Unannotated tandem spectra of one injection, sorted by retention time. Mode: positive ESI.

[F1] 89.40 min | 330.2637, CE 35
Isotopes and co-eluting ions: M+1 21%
> 312.2339 | 100
> 105.9341 | 97
> 313.3846 | 6
> 284.0896 | 4

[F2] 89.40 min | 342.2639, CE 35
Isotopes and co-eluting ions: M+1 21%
> 324.3592 | 100
> 105.9468 | 58
> 237.2144 | 28
> 255.1908 | 24
> 219.2205 | 19
> 296.2937 | 19
> 163.0713 | 5
> 332.8472 | 4
> 258.2412 | 4

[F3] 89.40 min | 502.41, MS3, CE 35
> 443.2803 | 100
> 307.2575 | 4

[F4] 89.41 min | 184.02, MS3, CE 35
> 86.0159 | 100
> 124.9349 | 71
> 70.0734 | 9
> 104.0733 | 7
> 59.8123 | 3
> 69.2629 | 3

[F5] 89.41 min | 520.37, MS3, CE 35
> 502.4973 | 100
> 184.0013 | 14

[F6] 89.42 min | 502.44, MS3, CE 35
> 443.3496 | 100
> 162.8044 | 6
> 155.0303 | 4

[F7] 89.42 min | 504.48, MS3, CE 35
> 445.3715 | 100
> 444.4805 | 25
> 263.3434 | 5
> 309.4777 | 3
> 443.4726 | 3

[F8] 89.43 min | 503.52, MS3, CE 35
> 444.3210 | 100
> 445.4240 | 21
> 443.3327 | 17
> 308.3415 | 4

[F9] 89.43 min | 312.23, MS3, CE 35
> 266.3733 | 100
> 284.3564 | 17
> 238.2960 | 3

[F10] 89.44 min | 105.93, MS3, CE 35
> 59.8370 | 100
> 88.0227 | 32
> 96.6745 | 18

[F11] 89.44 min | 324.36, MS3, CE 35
> 278.3327 | 100
> 296.3169 | 38
> 306.2652 | 17
> 268.1156 | 15
> 141.9590 | 14
> 248.1881 | 9
> 237.4557 | 5
> 166.1579 | 5
> 180.3401 | 5
> 151.1156 | 5
> 198.1942 | 5
> 219.4844 | 4
> 250.0583 | 4
> 160.9332 | 3

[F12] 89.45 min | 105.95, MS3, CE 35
> 59.8941 | 100
> 87.8665 | 50

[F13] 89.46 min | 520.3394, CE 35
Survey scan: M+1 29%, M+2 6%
> 502.5023 | 100
> 184.0659 | 15

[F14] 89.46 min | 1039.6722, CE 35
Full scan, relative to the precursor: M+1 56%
> 520.3599 | 100
> 502.4310 | 44
> 623.2885 | 11
> 980.5725 | 6
> 534.4642 | 6
> 686.5040 | 4
> 1021.6823 | 4
> 1020.8629 | 4
> 685.3749 | 3
> 671.4639 | 3

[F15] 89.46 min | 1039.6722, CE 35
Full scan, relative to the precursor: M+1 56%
> 520.3740 | 100
> 502.4442 | 38
> 521.5123 | 27
> 623.2897 | 11
> 503.4197 | 9
> 534.4413 | 6

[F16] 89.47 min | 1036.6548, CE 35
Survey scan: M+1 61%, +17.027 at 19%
> 677.1749 | 100
> 1018.3831 | 59
> 578.4080 | 48
> 685.5259 | 37
> 905.3917 | 23
> 792.1691 | 21
> 498.3413 | 16
> 911.6119 | 14
> 352.1454 | 11
> 549.9258 | 10
> 888.4364 | 10
> 921.6385 | 10
> 572.6812 | 9
> 659.5136 | 7
> 744.7539 | 6
> 596.2047 | 6
> 446.7007 | 6
> 796.6816 | 4
> 459.3484 | 4

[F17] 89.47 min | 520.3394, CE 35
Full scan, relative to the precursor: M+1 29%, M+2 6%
> 504.4188 | 100
> 503.4891 | 34
> 184.0207 | 12
> 184.9453 | 6

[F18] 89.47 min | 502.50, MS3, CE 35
> 443.3688 | 100
> 162.9960 | 3

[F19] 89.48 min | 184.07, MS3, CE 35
> 86.0276 | 100
> 124.9627 | 77
> 59.9394 | 8
> 166.0389 | 3

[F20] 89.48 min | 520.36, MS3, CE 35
> 502.4637 | 100
> 184.0615 | 19

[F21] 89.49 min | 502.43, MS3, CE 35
> 443.3891 | 100
> 145.2256 | 4
> 289.3959 | 4
> 450.2519 | 3

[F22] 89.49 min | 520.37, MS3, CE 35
> 502.4327 | 100
> 184.1059 | 7

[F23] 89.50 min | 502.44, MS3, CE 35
> 443.1378 | 100
> 162.9269 | 30
> 443.7785 | 21
> 155.8202 | 9
> 444.6140 | 7

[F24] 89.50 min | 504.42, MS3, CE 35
> 445.4366 | 100
> 444.2632 | 25
> 163.1844 | 6
> 289.2701 | 4
> 263.3548 | 4
> 265.2625 | 4

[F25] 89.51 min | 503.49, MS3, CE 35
> 444.3840 | 100
> 445.3624 | 29
> 443.4621 | 19

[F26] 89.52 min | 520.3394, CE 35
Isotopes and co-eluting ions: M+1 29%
> 502.4324 | 100
> 184.0500 | 16

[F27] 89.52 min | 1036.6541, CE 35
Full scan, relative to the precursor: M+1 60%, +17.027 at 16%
> 1018.4520 | 100
> 677.2320 | 75
> 905.4323 | 40
> 667.4229 | 37
> 578.3585 | 28
> 659.4617 | 19
> 741.1823 | 14
> 554.5301 | 14
> 685.3739 | 14
> 640.3881 | 12
> 962.5281 | 12
> 871.6482 | 9
> 395.1116 | 9
> 695.6742 | 8
> 639.1738 | 7
> 923.4218 | 7
> 691.8380 | 7
> 413.9662 | 6
> 705.5741 | 5
> 866.4478 | 4
> 465.0485 | 4
> 549.8652 | 3
> 1004.9070 | 3
> 774.1177 | 3

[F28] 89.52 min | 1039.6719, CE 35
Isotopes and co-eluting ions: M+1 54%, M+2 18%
> 520.3984 | 100
> 521.4255 | 39
> 502.3638 | 35
> 534.3622 | 11
> 623.3134 | 10
> 503.4232 | 9
> 1022.6622 | 6
> 624.4135 | 5
> 686.2037 | 5
> 1021.3424 | 4
> 687.1772 | 3

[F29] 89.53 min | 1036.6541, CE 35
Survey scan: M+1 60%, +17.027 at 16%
> 1019.4961 | 100
> 905.9796 | 85
> 678.0693 | 60
> 686.6072 | 56
> 685.2950 | 49
> 678.8159 | 35
> 882.3276 | 30
> 992.9542 | 30
> 906.6558 | 27
> 509.0219 | 21
> 978.5281 | 17
> 660.3587 | 17
> 518.4630 | 16
> 843.7919 | 15
> 578.1666 | 15
> 791.7756 | 14
> 667.7155 | 14
> 792.4955 | 13
> 520.3521 | 13
> 653.2296 | 13
> 465.2489 | 12
> 484.1469 | 12
> 971.4846 | 12
> 500.4965 | 10
> 526.2834 | 9
> 809.8276 | 8
> 991.5179 | 7
> 677.1328 | 7

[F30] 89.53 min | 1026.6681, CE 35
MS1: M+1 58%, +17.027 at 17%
> 1008.5094 | 100
> 571.5009 | 48
> 572.2848 | 32
> 990.5487 | 30
> 816.2230 | 20
> 673.1667 | 20
> 685.3690 | 20
> 670.3057 | 16
> 562.1667 | 15
> 408.0181 | 15
> 687.7229 | 13
> 435.2144 | 13
> 667.6853 | 12
> 639.4513 | 12
> 895.3423 | 10
> 408.9331 | 9
> 989.6017 | 9
> 457.2003 | 9
> 686.4739 | 8
> 572.9442 | 7
> 863.5917 | 7
> 911.6565 | 7
> 794.3369 | 7
> 653.4429 | 7
> 342.2593 | 6
> 664.4351 | 6
> 410.2039 | 6
> 781.7961 | 6

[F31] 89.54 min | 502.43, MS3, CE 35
> 443.3347 | 100

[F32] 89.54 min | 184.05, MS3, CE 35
> 85.8730 | 100
> 124.9584 | 39
> 59.8509 | 5

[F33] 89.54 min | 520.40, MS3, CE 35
> 502.4982 | 100
> 184.0038 | 17

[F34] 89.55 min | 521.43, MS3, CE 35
> 503.5389 | 100
> 185.2889 | 12
> 198.5889 | 4

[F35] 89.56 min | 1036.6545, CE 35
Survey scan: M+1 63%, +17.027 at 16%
> 677.3937 | 100
> 685.3536 | 98
> 905.5935 | 58
> 1018.1194 | 56
> 578.3843 | 39
> 664.8752 | 19
> 686.6937 | 19
> 707.4537 | 18
> 792.4293 | 16
> 596.3949 | 15
> 1000.9460 | 14
> 973.0781 | 13
> 465.2770 | 13
> 774.8918 | 10
> 754.7006 | 8
> 529.4519 | 6
> 659.3247 | 4
> 687.5216 | 4
> 441.3958 | 4
> 961.3894 | 4
> 1018.7795 | 3

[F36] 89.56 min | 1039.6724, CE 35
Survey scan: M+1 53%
> 520.3976 | 100
> 521.4043 | 58
> 502.4588 | 29
> 503.4355 | 17
> 534.4658 | 11
> 686.6028 | 9
> 623.3483 | 9
> 624.3806 | 8
> 535.3672 | 5
> 1022.6891 | 4
> 1021.7994 | 4
> 685.4072 | 4
> 680.9678 | 3
> 580.3354 | 3
> 509.5902 | 3

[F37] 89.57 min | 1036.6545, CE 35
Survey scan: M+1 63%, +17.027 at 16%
> 906.2794 | 100
> 1019.6399 | 73
> 677.3506 | 48
> 678.4337 | 41
> 578.7323 | 40
> 977.9436 | 28
> 685.7094 | 22
> 579.3383 | 20
> 577.9326 | 18
> 686.5070 | 12
> 569.4246 | 12
> 612.5715 | 11
> 792.5499 | 9
> 992.3743 | 8
> 974.6240 | 7
> 572.4436 | 7
> 328.2506 | 3

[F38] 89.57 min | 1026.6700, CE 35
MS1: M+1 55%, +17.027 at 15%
> 1008.5392 | 100
> 685.4786 | 24
> 686.6321 | 20
> 667.3649 | 17
> 766.8970 | 17
> 584.4781 | 16
> 571.7987 | 14
> 568.2135 | 12
> 900.7996 | 11
> 536.2759 | 11
> 877.3589 | 11
> 555.3286 | 10
> 799.0518 | 10
> 411.2278 | 9
> 554.4585 | 9
> 896.6881 | 9
> 1007.4414 | 9
> 671.7173 | 8
> 1006.7579 | 8
> 782.4893 | 6
> 687.4380 | 6
> 665.3745 | 6
> 553.2355 | 6
> 354.1679 | 6
> 663.2124 | 6
> 338.2416 | 5
> 898.9072 | 5
> 895.8701 | 5

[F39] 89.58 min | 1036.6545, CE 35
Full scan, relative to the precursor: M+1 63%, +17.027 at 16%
> 685.5671 | 100
> 1020.6187 | 90
> 679.4437 | 18
> 907.6156 | 14
> 580.2877 | 13
> 810.4828 | 12
> 925.6611 | 10
> 678.4178 | 10
> 684.9557 | 9
> 1002.4346 | 9
> 667.4625 | 9
> 467.2883 | 7
> 441.4392 | 7
> 889.4795 | 7
> 449.0700 | 5
> 354.2986 | 5
> 879.6577 | 5
> 794.5038 | 5
> 697.3472 | 5
> 1019.5559 | 5
> 562.3851 | 5
> 1010.6577 | 4
> 992.5214 | 4
> 671.7748 | 4
> 554.4769 | 4
> 598.3922 | 4
> 695.4562 | 4
> 661.4411 | 4

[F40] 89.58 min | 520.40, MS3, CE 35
> 502.5496 | 100
> 183.9561 | 16

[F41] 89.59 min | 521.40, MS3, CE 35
> 503.4678 | 100
> 184.0474 | 20
> 185.1287 | 7

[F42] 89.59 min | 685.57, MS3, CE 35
> 441.3610 | 100
> 455.2004 | 82
> 554.2615 | 42
> 459.3715 | 42
> 667.4529 | 34
> 536.3870 | 33
> 423.0802 | 27
> 395.2897 | 27
> 508.2237 | 22
> 342.0988 | 19
> 437.3801 | 15
> 360.3118 | 11
> 190.9217 | 10
> 649.5320 | 5
> 526.3616 | 5
> 295.3159 | 4
> 523.6474 | 4
> 444.3120 | 4
> 314.5252 | 4
> 282.6102 | 4
> 550.0168 | 4
> 199.0839 | 3

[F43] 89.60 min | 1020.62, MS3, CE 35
> 889.5176 | 100
> 685.5436 | 48
> 1002.7246 | 47
> 843.3248 | 31
> 580.3060 | 31
> 871.8856 | 21
> 554.4662 | 19
> 921.5056 | 18
> 907.7863 | 17
> 499.3210 | 17
> 534.0050 | 17
> 973.9602 | 17
> 667.4056 | 15
> 985.6301 | 14
> 471.4350 | 12
> 861.6327 | 10
> 790.5674 | 10
> 643.0266 | 8
> 678.5238 | 7
> 621.5615 | 6

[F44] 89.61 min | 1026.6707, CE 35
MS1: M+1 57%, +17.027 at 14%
> 685.4838 | 100
> 1008.2001 | 96
> 667.5388 | 29
> 441.4964 | 26
> 567.2030 | 25
> 686.7156 | 23
> 687.5065 | 23
> 897.6294 | 23
> 526.5674 | 22
> 454.1995 | 21
> 455.4702 | 20
> 784.2258 | 20
> 896.5933 | 19
> 909.3923 | 19
> 572.1656 | 18
> 1008.8508 | 17
> 895.8523 | 16
> 549.3479 | 14
> 952.1693 | 14
> 689.6438 | 14
> 798.5172 | 14
> 673.4398 | 13
> 435.2377 | 11
> 911.7896 | 11
> 814.4019 | 10
> 841.5905 | 10
> 783.5187 | 9
> 466.3753 | 7

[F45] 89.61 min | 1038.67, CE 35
> 685.4882 | 100
> 1020.7534 | 71
> 810.4895 | 25
> 907.5817 | 22
> 679.5429 | 11
> 580.3701 | 10
> 678.8875 | 10
> 441.2198 | 10
> 925.5753 | 8
> 889.0543 | 7
> 879.4933 | 7
> 794.5227 | 6
> 695.5008 | 6
> 1002.6567 | 5
> 667.5724 | 5
> 693.4305 | 4
> 889.6671 | 4
> 467.1572 | 4
> 808.1239 | 4
> 562.2622 | 4
> 459.3187 | 4
> 554.4244 | 4
> 939.6310 | 4
> 776.6288 | 3
> 572.4407 | 3
> 906.0748 | 3
> 522.7371 | 3
> 808.9393 | 3

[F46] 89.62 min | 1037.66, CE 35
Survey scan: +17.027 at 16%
> 1019.3677 | 100
> 685.9342 | 80
> 579.3384 | 58
> 686.7014 | 28
> 678.5086 | 26
> 649.5312 | 15
> 660.1082 | 14
> 578.3391 | 13
> 905.1389 | 10
> 438.4955 | 10
> 521.8342 | 9
> 893.7094 | 7
> 596.1471 | 6

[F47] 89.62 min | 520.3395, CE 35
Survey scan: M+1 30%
> 503.3677 | 100
> 504.4094 | 83
> 183.9750 | 21
> 185.0901 | 9

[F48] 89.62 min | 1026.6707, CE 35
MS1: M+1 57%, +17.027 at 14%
> 939.2374 | 100
> 850.2902 | 96
> 685.7025 | 74
> 687.7634 | 61
> 835.4623 | 55
> 520.6548 | 53
> 778.6920 | 39
> 688.7668 | 32
> 755.0359 | 26
> 1008.8580 | 26
> 667.5725 | 24
> 334.9144 | 24
> 1009.6422 | 20
> 771.2910 | 18
> 573.3556 | 14
> 572.5027 | 14
> 783.4060 | 12
> 519.7083 | 11

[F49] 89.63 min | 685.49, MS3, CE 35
> 441.2751 | 100
> 554.5124 | 76
> 667.5446 | 43
> 508.1473 | 29
> 423.1491 | 25
> 342.2191 | 18
> 526.3188 | 17
> 536.2894 | 15
> 463.6698 | 14
> 572.5424 | 14
> 395.2195 | 13
> 314.0870 | 11
> 360.1578 | 11
> 326.0149 | 9
> 649.7663 | 8
> 413.5727 | 8
> 455.2383 | 6
> 509.2827 | 6
> 296.4689 | 6
> 295.7139 | 5
> 459.1705 | 5
> 281.3857 | 4
> 267.1988 | 4
> 338.5003 | 4
> 227.0156 | 4
> 491.1925 | 3

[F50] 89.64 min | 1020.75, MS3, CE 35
> 580.3058 | 100
> 667.4727 | 85
> 1002.5304 | 83
> 776.3427 | 83
> 685.3564 | 76
> 889.4401 | 70
> 992.6041 | 47
> 861.2776 | 44
> 871.5132 | 41
> 862.6576 | 30
> 907.5156 | 29
> 562.2080 | 28
> 649.6385 | 27
> 984.8684 | 26
> 792.5291 | 25
> 1003.1416 | 23
> 467.5309 | 20
> 423.2567 | 18
> 554.3282 | 15
> 661.3457 | 14
> 659.8099 | 14
> 455.6564 | 14
> 867.6937 | 14
> 905.5752 | 14
> 678.5213 | 14
> 328.0602 | 13
> 449.3025 | 11
> 396.1708 | 11

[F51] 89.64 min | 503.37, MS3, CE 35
> 444.2956 | 100
> 445.4349 | 24
> 443.3845 | 9
> 155.1568 | 3

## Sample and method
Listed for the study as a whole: food metagenome, blank sample
Instrument: LTQ-FT (Thermo Fisher Scientific)
Run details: food: Natto; organism: food metagenome
Dataset: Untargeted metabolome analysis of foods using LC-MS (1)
